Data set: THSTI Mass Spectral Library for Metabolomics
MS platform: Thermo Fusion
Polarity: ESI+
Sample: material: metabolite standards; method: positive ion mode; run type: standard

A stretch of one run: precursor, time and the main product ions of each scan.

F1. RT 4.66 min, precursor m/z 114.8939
    pic 69.0697 intensité 38
    pic 72.0806 intensité 77
    pic 74.0962 intensité 29
    pic 79.0540 intensité 100
    pic 96.0806 intensité 42

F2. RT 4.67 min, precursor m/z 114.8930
    pic 69.0696 intensité 50
    pic 72.0806 intensité 95
    pic 79.0539 intensité 100
    pic 96.0807 intensité 60

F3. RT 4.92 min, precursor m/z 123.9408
    pic 52.0466 intensité 40
    pic 54.0675 intensité 41
    pic 80.9352 intensité 46
    pic 82.0524 intensité 83
    pic 83.0604 intensité 100
    pic 89.0903 intensité 41
    pic 94.8585 intensité 41

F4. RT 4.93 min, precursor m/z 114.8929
    pic 69.0699 intensité 33
    pic 72.0806 intensité 100
    pic 79.0540 intensité 82
    pic 96.0806 intensité 74
    pic 106.0272 intensité 27

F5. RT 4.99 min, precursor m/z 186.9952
    pic 88.0213 intensité 5
    pic 104.9921 intensité 100
    pic 112.8956 intensité 5
    pic 137.1105 intensité 4

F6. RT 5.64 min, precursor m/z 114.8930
    pic 69.0697 intensité 35
    pic 72.0806 intensité 100
    pic 79.0540 intensité 74
    pic 96.0805 intensité 72

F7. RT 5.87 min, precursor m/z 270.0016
    pic 84.0642 intensité 3
    pic 89.1083 intensité 3
    pic 91.1191 intensité 3
    pic 104.9920 intensité 100
    pic 105.9954 intensité 47
    pic 157.1386 intensité 4
    pic 186.9950 intensité 5
    pic 187.9978 intensité 8
    pic 229.1839 intensité 4

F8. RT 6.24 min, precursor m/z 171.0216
    pic 72.0441 intensité 3
    pic 76.9961 intensité 3
    pic 83.9949 intensité 3
    pic 89.0185 intensité 27
    pic 104.9921 intensité 100

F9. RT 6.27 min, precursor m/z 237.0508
    pic 65.0564 intensité 4
    pic 104.9920 intensité 100
    pic 112.9793 intensité 11
    pic 113.0791 intensité 6
    pic 122.8668 intensité 4
    pic 128.9530 intensité 10
    pic 171.0208 intensité 4
    pic 176.1572 intensité 4
    pic 220.0483 intensité 5

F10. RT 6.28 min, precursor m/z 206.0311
    pic 61.9247 intensité 4
    pic 82.9976 intensité 9
    pic 98.9750 intensité 15
    pic 101.0082 intensité 54
    pic 116.9857 intensité 4
    pic 119.0186 intensité 75
    pic 123.9641 intensité 9
    pic 124.0239 intensité 13
    pic 137.0290 intensité 13
    pic 142.0345 intensité 100
    pic 160.0451 intensité 16
    pic 165.0505 intensité 12
    pic 183.0146 intensité 8

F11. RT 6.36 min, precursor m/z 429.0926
    pic 84.9751 intensité 5
    pic 88.8610 intensité 6
    pic 88.8786 intensité 6
    pic 112.8955 intensité 9
    pic 144.9266 intensité 8
    pic 158.8402 intensité 6
    pic 180.0058 intensité 22
    pic 180.0252 intensité 14
    pic 186.8369 intensité 7
    pic 207.2476 intensité 6
    pic 208.2509 intensité 6
    pic 349.0397 intensité 7
    pic 429.0910 intensité 100

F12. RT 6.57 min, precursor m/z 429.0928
    pic 85.0883 intensité 3
    pic 105.9391 intensité 3
    pic 112.8952 intensité 4
    pic 144.9271 intensité 7
    pic 151.1435 intensité 4
    pic 180.0059 intensité 17
    pic 180.0252 intensité 18
    pic 294.0368 intensité 9
    pic 335.0987 intensité 4
    pic 384.3976 intensité 4
    pic 429.0912 intensité 100
